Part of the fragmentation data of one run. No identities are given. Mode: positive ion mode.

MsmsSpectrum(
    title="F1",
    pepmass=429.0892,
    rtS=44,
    ms2=[(413.3043, 60), (412.2550, 57), (411.3469, 147), (370.9860, 45), (368.9342, 92), (367.1860, 77), (366.1209, 43), (359.0815, 246), (354.9121, 72), (346.8568, 65), (343.0208, 132), (340.9888, 1000), (334.3596, 63), (318.9749, 494), (317.2049, 109), (288.3264, 124), (270.2872, 65), (268.7455, 47)]
)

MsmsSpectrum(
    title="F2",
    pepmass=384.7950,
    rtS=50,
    ms2=[(368.2819, 143), (367.0206, 1000), (366.2893, 147), (341.1588, 240), (338.3096, 171), (337.1030, 209), (325.3929, 250), (323.2083, 87), (319.1631, 92), (311.2469, 88), (289.8866, 125), (287.2195, 133), (255.3175, 178), (253.1525, 110), (251.2973, 207), (227.1177, 76), (196.2462, 113), (122.8738, 73)]
)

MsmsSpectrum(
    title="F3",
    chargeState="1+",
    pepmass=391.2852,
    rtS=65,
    ms2=[(374.3495, 31), (372.9872, 31), (346.1500, 17), (331.0355, 15), (327.9865, 14), (317.3856, 20), (307.2884, 11), (302.0499, 15), (279.1708, 927), (270.3055, 12), (261.0352, 153), (184.9931, 20), (166.9346, 255), (157.1035, 14), (148.9816, 1000), (113.0544, 331), (71.0126, 92)]
)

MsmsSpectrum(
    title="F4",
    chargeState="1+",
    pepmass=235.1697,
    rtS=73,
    ms2=[(217.8990, 193), (217.1048, 1000), (199.0494, 177), (193.9688, 88), (189.1783, 69), (179.1601, 217), (177.1530, 63), (165.2150, 333), (133.1284, 131), (118.1459, 66), (91.0864, 79), (84.9690, 53)]
)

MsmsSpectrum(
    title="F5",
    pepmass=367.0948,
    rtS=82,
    ms2=[(350.2513, 65), (349.1692, 245), (340.1972, 229), (331.2991, 71), (326.2626, 41), (323.3415, 55), (322.2933, 51), (321.1049, 154), (311.3381, 50), (309.0564, 1000), (305.2930, 42), (293.2872, 53), (284.7774, 62), (282.8814, 87), (233.2843, 34), (179.1856, 70), (159.0804, 31), (123.0432, 35)]
)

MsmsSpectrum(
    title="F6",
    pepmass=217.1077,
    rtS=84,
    ms2=[(199.7824, 43), (199.0869, 862), (193.9564, 52), (189.0496, 254), (176.0928, 353), (173.1278, 1000), (161.0319, 90), (157.9471, 191), (157.0436, 127), (155.8529, 48), (155.0625, 721), (130.1746, 115), (129.0721, 67), (119.0915, 131), (104.0507, 114), (100.8998, 107)]
)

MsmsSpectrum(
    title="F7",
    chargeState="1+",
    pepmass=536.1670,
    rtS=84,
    ms2=[(467.0668, 65), (438.4301, 56), (415.0381, 412), (398.0086, 60), (359.0288, 110), (344.9753, 221), (341.0170, 133), (326.9654, 90), (299.0618, 944), (281.0516, 1000), (265.8020, 51), (223.0630, 141), (221.0851, 145), (167.0564, 76), (166.9242, 49), (149.0451, 606), (124.0826, 59)]
)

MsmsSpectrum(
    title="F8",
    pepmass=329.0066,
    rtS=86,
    ms2=[(315.2267, 31), (312.3002, 47), (311.2757, 117), (310.2883, 27), (285.9770, 27), (284.2718, 76), (269.2529, 74), (265.2274, 27), (257.3000, 26), (255.2104, 71), (253.0136, 1000), (251.0217, 402), (212.1580, 28), (209.1826, 25), (197.0601, 66), (193.1731, 35), (176.9796, 28), (174.9777, 83)]
)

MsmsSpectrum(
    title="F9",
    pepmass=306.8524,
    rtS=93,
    ms2=[(292.2062, 34), (289.2254, 1000), (279.0593, 59), (248.2270, 229), (247.2926, 46), (231.0644, 189), (207.2205, 106), (203.2578, 42), (182.0528, 92), (175.1908, 50), (173.1192, 94), (169.0594, 53), (153.1882, 70), (149.1455, 343), (141.1557, 87), (138.0909, 81), (123.0357, 319), (119.0329, 33)]
)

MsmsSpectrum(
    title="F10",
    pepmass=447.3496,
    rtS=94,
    ms2=[(431.1519, 1000), (430.3414, 184), (428.9969, 224), (427.1835, 32), (420.8936, 66), (411.0194, 77), (387.8811, 59), (387.1862, 43), (370.9161, 41), (352.0350, 32), (321.2325, 37), (307.2589, 218), (289.1551, 415), (275.9927, 32), (205.2543, 37), (149.0073, 38), (140.9857, 452), (99.0107, 78)]
)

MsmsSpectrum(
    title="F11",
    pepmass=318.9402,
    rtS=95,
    ms2=[(302.7002, 35), (302.0441, 222), (301.0664, 1000), (277.2955, 45), (274.8336, 42), (261.1969, 32), (258.9974, 143), (255.2067, 87), (231.1364, 78), (223.0651, 18), (201.0406, 40), (179.0637, 89), (93.0026, 29)]
)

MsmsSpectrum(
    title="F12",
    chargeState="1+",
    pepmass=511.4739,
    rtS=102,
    ms2=[(503.2502, 1000), (500.9432, 172), (495.8286, 229), (493.8740, 791), (492.9347, 438), (476.0927, 389), (466.6957, 278), (452.0292, 254), (450.9696, 385), (449.7878, 435), (429.2281, 207), (415.3348, 190), (414.1166, 356), (409.8266, 286), (297.3101, 146), (183.1534, 247), (128.9587, 689), (110.9563, 161)]
)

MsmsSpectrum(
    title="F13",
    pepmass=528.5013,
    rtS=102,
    ms2=[(511.7018, 201), (510.4285, 1000), (506.1517, 147), (493.2297, 178), (475.4544, 96), (473.4062, 112), (470.2857, 120), (468.0460, 199), (465.4361, 197), (447.3155, 123), (437.9558, 65), (433.9753, 109), (432.1437, 48), (407.2093, 171), (399.1041, 206), (389.2111, 255), (381.2285, 69), (283.2837, 185)]
)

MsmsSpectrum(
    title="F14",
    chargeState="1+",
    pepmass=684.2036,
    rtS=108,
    ms2=[(674.9728, 42), (666.6733, 57), (626.6735, 31), (621.0084, 46), (583.1019, 52), (565.3866, 76), (564.4025, 76), (541.9288, 66), (512.6238, 56), (497.3390, 91), (429.2480, 1000), (428.5192, 35), (415.3289, 41), (359.1630, 43), (355.1804, 263), (350.3241, 51), (341.0600, 122), (221.0398, 92)]
)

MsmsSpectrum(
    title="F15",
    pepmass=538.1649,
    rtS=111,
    ms2=[(528.7359, 27), (522.2610, 32), (521.1194, 1000), (519.2432, 19), (508.3490, 29), (505.2032, 415), (480.4425, 21), (477.9022, 68), (464.0285, 35), (442.3217, 36), (436.2112, 21), (416.2951, 42), (409.8929, 21), (341.3682, 30), (311.0418, 38), (299.1277, 39), (283.0865, 101), (281.0403, 53)]
)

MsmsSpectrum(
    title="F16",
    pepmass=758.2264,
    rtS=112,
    ms2=[(749.1697, 355), (740.9226, 112), (705.5698, 250), (670.2430, 297), (637.3471, 160), (618.2606, 174), (504.3371, 58), (503.1229, 1000), (429.7742, 174), (429.1205, 670), (415.2196, 160), (355.2746, 456), (341.0685, 420), (327.0426, 49), (299.1287, 639), (281.1100, 373), (268.9225, 100)]
)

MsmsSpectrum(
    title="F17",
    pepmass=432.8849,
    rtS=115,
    ms2=[(416.4109, 153), (414.8250, 250), (398.1694, 101), (390.0562, 177), (388.9841, 184), (387.9871, 137), (387.1135, 143), (380.4565, 124), (373.1179, 395), (366.1761, 125), (344.0847, 103), (329.2962, 143), (323.0262, 604), (320.9356, 1000), (318.9359, 291), (287.0807, 115), (232.1557, 179), (210.8434, 112)]
)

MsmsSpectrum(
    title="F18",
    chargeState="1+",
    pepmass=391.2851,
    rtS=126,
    ms2=[(383.3928, 26), (373.2419, 83), (369.0494, 27), (333.2159, 29), (331.1354, 16), (279.1865, 866), (277.3425, 11), (261.2080, 121), (259.2797, 15), (251.2058, 24), (176.0680, 11), (166.9681, 195), (148.9696, 1000), (113.1187, 227), (71.0676, 45)]
)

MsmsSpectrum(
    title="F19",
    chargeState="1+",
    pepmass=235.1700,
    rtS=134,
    ms2=[(217.0487, 1000), (193.1781, 165), (191.9590, 89), (189.2132, 159), (180.0713, 73), (179.1281, 264), (165.0129, 172), (146.9700, 56), (138.8986, 143), (122.9721, 226), (118.9594, 190), (118.0815, 246), (113.0386, 46)]
)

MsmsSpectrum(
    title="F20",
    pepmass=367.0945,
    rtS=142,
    ms2=[(350.0899, 47), (349.1694, 160), (348.2334, 37), (340.9369, 30), (340.1617, 398), (335.3186, 40), (332.1707, 34), (330.8687, 46), (325.3725, 75), (323.0542, 100), (309.9215, 33), (309.0557, 1000), (307.1276, 81), (305.0506, 31), (282.1615, 52), (209.1652, 29), (145.0418, 43), (123.0977, 37)]
)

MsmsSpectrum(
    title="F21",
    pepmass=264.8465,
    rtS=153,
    ms2=[(254.8913, 89), (247.1406, 1000), (221.2513, 99), (207.1771, 547), (206.2073, 869), (205.1696, 291), (201.2090, 393), (191.1743, 47), (181.0126, 59), (177.1809, 57), (164.1916, 136), (160.9190, 75), (151.0919, 45), (148.8070, 41), (141.0926, 49), (133.0724, 76), (123.0616, 157), (107.1280, 66)]
)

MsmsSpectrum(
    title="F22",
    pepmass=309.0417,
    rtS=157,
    ms2=[(292.1908, 552), (277.1518, 624), (273.3161, 604), (265.0983, 399), (253.2072, 370), (251.2970, 846), (250.0698, 422), (249.2235, 228), (233.1237, 427), (202.1234, 829), (195.0970, 235), (189.2397, 247), (179.1519, 447), (174.0883, 282), (165.9523, 1000), (163.9193, 281), (133.0396, 386), (117.0177, 254)]
)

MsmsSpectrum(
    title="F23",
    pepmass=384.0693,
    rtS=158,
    ms2=[(367.2323, 593), (366.3294, 1000), (356.0732, 170), (352.2178, 433), (339.1751, 549), (326.1918, 256), (309.3299, 158), (302.2770, 262), (286.1453, 257), (272.2169, 134), (255.1131, 406), (250.1909, 297), (249.0691, 132), (247.2829, 243), (235.2893, 143), (230.2327, 211), (219.0432, 164), (158.0500, 459)]
)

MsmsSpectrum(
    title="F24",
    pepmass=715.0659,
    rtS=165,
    ms2=[(705.7546, 326), (698.5066, 232), (697.4491, 798), (696.5234, 434), (680.6668, 299), (679.5168, 407), (670.5947, 953), (669.5234, 1000), (657.5298, 174), (651.4611, 432), (562.8019, 217), (553.5965, 142), (521.7253, 475), (504.4216, 381), (391.4142, 164), (373.2626, 245), (370.2590, 177), (325.3729, 149)]
)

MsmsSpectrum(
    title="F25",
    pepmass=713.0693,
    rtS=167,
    ms2=[(703.9967, 385), (696.5844, 528), (695.7043, 1000), (694.7646, 941), (687.0826, 180), (677.8098, 394), (669.5516, 180), (668.5057, 318), (667.4515, 206), (633.4286, 171), (603.3125, 145), (589.9464, 173), (588.6077, 216), (546.3923, 186), (523.5038, 151), (517.4289, 293), (455.2862, 160), (452.6821, 499)]
)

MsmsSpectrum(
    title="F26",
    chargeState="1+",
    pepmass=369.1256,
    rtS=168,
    ms2=[(337.1029, 277), (336.1097, 57), (236.0530, 74), (234.0581, 53), (222.0377, 168), (221.0460, 53), (220.0432, 58), (219.0594, 480), (218.0681, 142), (217.0644, 127), (208.0971, 84), (203.0817, 61), (202.0327, 53), (176.0708, 85), (162.0386, 1000), (161.0465, 241), (160.0428, 427), (116.0706, 87)]
)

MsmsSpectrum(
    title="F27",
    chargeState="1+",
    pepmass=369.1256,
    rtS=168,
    ms2=[(351.1874, 24), (337.1510, 229), (336.2313, 21), (335.2180, 12), (323.3285, 12), (234.0439, 41), (233.0659, 17), (210.1190, 51), (209.0748, 40), (208.0516, 162), (161.9683, 1000), (160.9606, 214), (159.9805, 296), (115.9767, 38), (115.0580, 14), (113.9379, 20)]
)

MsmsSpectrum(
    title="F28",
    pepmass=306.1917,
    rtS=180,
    ms2=[(218.8806, 32), (190.9182, 24), (175.9194, 26), (174.0388, 1000), (133.0803, 26), (115.0754, 110), (97.0648, 45)]
)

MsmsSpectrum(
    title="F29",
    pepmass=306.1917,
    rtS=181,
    ms2=[(289.1945, 651), (288.1540, 1000), (274.1939, 179), (261.2520, 419), (250.9813, 114), (243.0849, 962), (242.2950, 221), (232.1859, 752), (229.1829, 107), (225.0207, 460), (215.1721, 338), (204.0886, 113), (187.0801, 181), (165.0766, 129), (143.1251, 388), (125.0747, 383), (115.0390, 282), (97.0840, 213)]
)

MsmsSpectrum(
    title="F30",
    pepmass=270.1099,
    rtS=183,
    ms2=[(270.1095, 922), (210.1577, 19), (138.0686, 123), (137.0654, 362), (136.0620, 1000), (135.0536, 11)]
)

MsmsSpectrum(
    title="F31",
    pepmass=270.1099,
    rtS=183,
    ms2=[(253.0959, 46), (252.1226, 1000), (251.2846, 34), (234.1045, 301), (224.1384, 143), (210.1982, 141), (209.1947, 25), (208.0812, 76), (206.1354, 112), (196.0977, 30), (190.2436, 75), (188.2394, 31), (182.1429, 35), (180.1339, 31), (150.0463, 24), (138.0407, 78), (136.9627, 178), (135.9360, 346)]
)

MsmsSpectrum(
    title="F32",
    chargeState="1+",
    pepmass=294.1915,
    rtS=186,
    ms2=[(277.1467, 189), (276.2039, 834), (275.2801, 44), (259.1456, 41), (249.1661, 48), (231.0109, 1000), (220.1199, 344), (213.0071, 38), (181.1100, 382), (163.1396, 27), (141.1063, 30), (131.0266, 127), (122.9937, 464), (121.0269, 165), (112.9684, 46), (100.9672, 438), (97.0372, 51), (71.0758, 34)]
)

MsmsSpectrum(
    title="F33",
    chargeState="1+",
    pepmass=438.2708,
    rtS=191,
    ms2=[(429.5029, 495), (421.4464, 656), (420.3775, 1000), (406.3548, 112), (393.4653, 568), (375.3542, 280), (364.3733, 368), (357.3969, 99), (341.2768, 274), (308.3114, 83), (169.0759, 82), (127.1354, 101), (125.0445, 93), (123.0367, 140), (113.0656, 92), (111.0640, 102), (109.0622, 75), (97.0681, 89)]
)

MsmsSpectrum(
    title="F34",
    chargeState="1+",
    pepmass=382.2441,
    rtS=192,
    ms2=[(365.3622, 155), (364.3904, 1000), (347.3876, 37), (337.0745, 316), (319.3365, 158), (308.2929, 229), (303.2886, 52), (294.2486, 129), (285.2188, 56), (139.0688, 38), (130.9849, 47), (122.9434, 33), (111.0530, 37), (101.0604, 64), (99.0444, 41), (97.0520, 80), (95.0819, 64), (84.9994, 38)]
)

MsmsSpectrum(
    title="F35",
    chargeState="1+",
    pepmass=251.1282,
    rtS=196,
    ms2=[(251.1248, 1000), (233.1176, 626), (233.0845, 9), (233.0719, 9), (233.0369, 16), (205.1226, 386), (193.0840, 100), (192.0617, 10), (191.1058, 12), (179.0685, 9), (153.0699, 24), (149.0599, 221), (129.0560, 8), (128.9539, 12), (123.0426, 8), (114.8627, 7), (101.0598, 10)]
)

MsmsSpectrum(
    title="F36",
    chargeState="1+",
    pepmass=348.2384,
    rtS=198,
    ms2=[(331.2513, 156), (318.3725, 211), (316.0879, 379), (304.1932, 153), (289.1639, 172), (288.1955, 241), (280.0824, 418), (273.1746, 140), (266.9753, 1000), (265.9427, 463), (261.0988, 349), (231.0818, 130), (219.2520, 135), (209.1123, 169), (177.0467, 141), (169.0759, 147), (153.0216, 137), (128.9203, 706)]
)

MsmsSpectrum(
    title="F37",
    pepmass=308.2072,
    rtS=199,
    ms2=[(266.9912, 57), (251.0885, 102), (230.2557, 47), (227.0276, 85), (226.1059, 92), (226.0453, 1000), (223.1387, 43), (194.0885, 51), (167.0316, 131), (164.9211, 77), (140.0685, 103), (128.9535, 335)]
)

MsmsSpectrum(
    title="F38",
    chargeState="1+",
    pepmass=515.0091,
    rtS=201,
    ms2=[(268.9988, 454), (186.9957, 1000), (186.9699, 11), (104.9922, 327)]
)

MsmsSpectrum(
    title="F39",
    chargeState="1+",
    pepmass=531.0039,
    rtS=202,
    ms2=[(490.8762, 11), (308.9912, 25), (268.9986, 234), (241.0036, 54), (226.9881, 1000), (186.9957, 240), (144.9849, 221), (104.9921, 90)]
)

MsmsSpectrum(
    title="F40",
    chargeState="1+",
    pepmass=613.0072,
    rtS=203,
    ms2=[(579.6681, 36), (504.7274, 38), (496.8611, 40), (490.6993, 34), (434.9022, 36), (268.9985, 370), (241.0037, 66), (226.9880, 1000), (207.1347, 36), (204.1279, 35), (201.0703, 33), (191.9662, 35), (186.9958, 256), (183.1424, 33), (144.9848, 166), (104.9922, 70)]
)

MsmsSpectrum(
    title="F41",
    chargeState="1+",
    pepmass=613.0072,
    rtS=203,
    ms2=[(569.0814, 299), (568.0842, 29), (557.2010, 21), (555.0621, 1000), (553.9863, 43), (531.0802, 129), (496.3680, 13), (473.1286, 19), (449.0579, 23), (390.9648, 21), (357.1819, 20)]
)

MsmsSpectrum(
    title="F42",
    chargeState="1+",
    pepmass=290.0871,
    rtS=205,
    ms2=[(277.0010, 119), (273.1783, 913), (272.1454, 354), (258.1661, 503), (255.1281, 190), (246.9429, 96), (246.1294, 119), (230.0528, 229), (227.1085, 319), (209.1322, 1000), (208.1733, 87), (202.9144, 189), (201.1896, 76), (158.1040, 202), (153.1582, 76), (140.0140, 89), (137.1521, 65), (73.9612, 63)]
)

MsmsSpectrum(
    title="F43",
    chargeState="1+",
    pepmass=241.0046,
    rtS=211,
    ms2=[(230.8587, 1000), (183.1688, 867), (178.0817, 758), (174.9265, 934), (165.1706, 839), (116.9466, 998), (96.0222, 832)]
)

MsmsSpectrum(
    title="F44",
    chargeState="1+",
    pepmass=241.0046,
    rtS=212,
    ms2=[(226.9765, 108), (223.1391, 1000), (213.1252, 40), (205.1511, 152), (200.0346, 27), (196.1531, 75), (179.0976, 95), (177.1148, 171), (163.1519, 27), (159.1700, 81), (157.0460, 38), (155.0394, 38), (154.1494, 63), (140.9816, 47), (122.0131, 35), (108.9268, 119), (99.1207, 52), (87.1086, 19)]
)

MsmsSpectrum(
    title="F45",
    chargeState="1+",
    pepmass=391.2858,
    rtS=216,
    ms2=[(373.3490, 21), (354.2588, 17), (347.0914, 29), (346.2279, 14), (336.2755, 19), (333.3793, 13), (313.2804, 11), (311.2912, 22), (306.0009, 30), (280.0394, 11), (279.1405, 1000), (277.0966, 20), (263.0067, 10), (261.1895, 95), (167.0665, 189), (148.9854, 982), (111.0968, 11)]
)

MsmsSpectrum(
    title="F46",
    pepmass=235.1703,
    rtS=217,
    ms2=[(219.1968, 1000), (218.2264, 181), (217.1326, 594), (207.0165, 81), (203.0334, 45), (191.1844, 35), (189.1283, 339), (179.2189, 299), (147.0998, 45), (128.9482, 83), (119.1591, 50)]
)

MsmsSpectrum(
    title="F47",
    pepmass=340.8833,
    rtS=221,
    ms2=[(332.3241, 198), (331.3232, 88), (323.2718, 1000), (322.3374, 810), (283.3556, 142), (281.0329, 284), (266.2884, 94), (243.0038, 53), (237.1685, 145), (228.1661, 156), (213.1880, 86), (193.0714, 40), (183.0431, 65), (181.1425, 140), (156.1635, 127), (139.0585, 59), (137.0418, 33), (111.1372, 39)]
)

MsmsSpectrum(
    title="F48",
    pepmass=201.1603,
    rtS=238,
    ms2=[(184.1272, 325), (183.1706, 489), (181.1451, 109), (173.2150, 134), (171.1101, 313), (160.0310, 237), (159.2092, 362), (155.8976, 410), (153.0075, 187), (141.0497, 80), (138.1322, 739), (113.0529, 157), (110.9765, 85), (109.0094, 76), (99.0223, 260), (82.0663, 210), (74.0770, 1000), (58.0726, 143)]
)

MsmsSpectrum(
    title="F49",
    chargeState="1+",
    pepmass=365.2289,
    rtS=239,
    ms2=[(308.8593, 652), (287.0488, 681), (203.0527, 1000), (163.0587, 692), (156.8590, 683), (125.0288, 724), (104.1064, 839)]
)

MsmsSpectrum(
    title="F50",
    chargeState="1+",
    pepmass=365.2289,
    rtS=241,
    ms2=[(356.2411, 111), (349.3334, 123), (348.2116, 118), (347.1684, 1000), (323.9458, 169), (321.2854, 527), (319.1832, 174), (315.1869, 118), (308.2969, 220), (305.0481, 114), (291.2616, 181), (288.9602, 186), (284.2098, 108), (247.0981, 137), (243.9527, 160), (195.0693, 197), (168.0179, 102), (112.9399, 138)]
)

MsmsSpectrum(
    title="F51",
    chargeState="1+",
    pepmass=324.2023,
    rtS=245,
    ms2=[(307.1506, 209), (306.1360, 195), (279.3086, 112), (267.1210, 268), (245.2534, 144), (236.1296, 183), (180.1014, 118), (171.1438, 148), (152.1066, 252), (145.8773, 123), (141.1469, 210), (140.1435, 1000), (125.0406, 128), (122.8950, 110), (100.8502, 100), (94.1307, 140)]
)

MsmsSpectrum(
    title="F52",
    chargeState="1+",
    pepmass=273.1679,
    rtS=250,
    ms2=[(256.9378, 64), (256.1559, 492), (255.2118, 1000), (241.1985, 99), (237.1758, 104), (217.2034, 73), (215.1823, 89), (214.1338, 64), (199.1078, 143), (196.2046, 50), (182.9749, 81), (178.0290, 47), (171.0645, 150), (143.0163, 49), (142.0784, 50), (141.1343, 105), (123.0860, 48), (104.1176, 50)]
)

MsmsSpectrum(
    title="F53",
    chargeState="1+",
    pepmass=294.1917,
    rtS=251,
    ms2=[(277.1552, 100), (276.1645, 725), (259.2860, 44), (249.2379, 323), (237.1889, 46), (236.2245, 115), (231.0632, 1000), (220.1182, 207), (213.1506, 54), (181.1494, 300), (130.9617, 137), (122.9611, 311), (121.1282, 137), (115.0353, 40), (113.0527, 42), (101.0836, 340), (99.0632, 110), (97.0817, 62)]
)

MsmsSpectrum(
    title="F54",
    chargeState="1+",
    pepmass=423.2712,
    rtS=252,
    ms2=[(414.8396, 356), (406.4396, 156), (405.3784, 1000), (387.3689, 369), (378.4051, 225), (365.2938, 465), (360.3127, 125), (347.2423, 730), (342.3976, 454), (341.4147, 173), (335.3404, 116), (329.2362, 138), (295.2401, 205), (285.2961, 114), (251.2095, 177), (235.1918, 183), (144.8387, 115), (101.0627, 119)]
)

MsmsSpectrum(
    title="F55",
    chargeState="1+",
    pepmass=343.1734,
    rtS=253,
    ms2=[(325.2968, 89), (283.2148, 48), (269.1822, 259), (255.0835, 1000), (251.1134, 47), (240.2938, 128), (237.2130, 36), (225.1588, 31), (213.1052, 32), (211.1337, 143), (197.1626, 62), (195.1327, 192), (183.0311, 74), (181.0711, 160), (139.0141, 29), (138.0062, 38), (137.0497, 89), (123.0526, 114)]
)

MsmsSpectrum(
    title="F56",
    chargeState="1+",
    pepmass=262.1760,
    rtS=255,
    ms2=[(245.1977, 262), (244.1926, 211), (234.2137, 119), (227.2177, 253), (217.1544, 1000), (209.1830, 38), (206.2462, 103), (203.1701, 53), (188.1115, 114), (186.0280, 37), (177.0910, 54), (167.1496, 59), (144.1463, 24), (131.0513, 24), (127.0215, 132), (99.0232, 27), (97.0817, 32), (95.0724, 88)]
)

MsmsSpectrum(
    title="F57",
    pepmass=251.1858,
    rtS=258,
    ms2=[(233.1132, 1000), (215.1632, 10), (209.1601, 11), (193.0801, 156), (175.0538, 628), (135.0788, 89), (123.0734, 19), (117.0101, 771), (115.0998, 25), (101.1256, 33), (59.0061, 221)]
)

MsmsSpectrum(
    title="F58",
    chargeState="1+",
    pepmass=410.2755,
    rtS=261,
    ms2=[(393.3251, 171), (392.2685, 1000), (365.1588, 204), (347.1603, 640), (331.2272, 140), (329.1600, 973), (313.1545, 218), (295.1673, 426), (263.0891, 137), (140.9776, 433), (124.9776, 135), (123.0087, 574), (115.0267, 248), (113.0223, 188), (111.0569, 150), (101.0410, 234), (98.9465, 336), (96.9819, 416)]
)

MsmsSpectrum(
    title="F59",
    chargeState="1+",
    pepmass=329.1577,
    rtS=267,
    ms2=[(311.2456, 86), (271.1905, 30), (269.2562, 176), (255.1201, 1000), (252.9658, 118), (251.0442, 100), (239.0598, 58), (237.0723, 36), (211.1017, 37), (197.0661, 510), (194.9869, 142), (183.0301, 233), (181.0568, 155), (165.0281, 32), (138.9862, 55), (138.0745, 55), (137.0188, 237), (122.9973, 80)]
)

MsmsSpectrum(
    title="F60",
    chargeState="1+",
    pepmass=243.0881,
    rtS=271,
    ms2=[(226.2167, 1000), (225.0721, 393), (211.9857, 30), (211.2010, 54), (210.1734, 29), (209.1422, 31), (207.2325, 47), (201.1070, 29), (197.1823, 96), (185.0892, 37), (183.1874, 688), (155.0660, 124), (140.0779, 46), (138.1223, 130), (137.0397, 36), (126.0514, 32), (115.1155, 40), (112.9974, 30)]
)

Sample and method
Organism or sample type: Homo sapiens
Mass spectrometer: LTQ Orbitrap Velos
Sample: material: primary lung fibroblasts; method: lipidomics LC-MS/MS, positive mode, HSS T3, LTQ Orbitrap Velos; treatment: mock infection (no virus); time: 24 h
Dataset: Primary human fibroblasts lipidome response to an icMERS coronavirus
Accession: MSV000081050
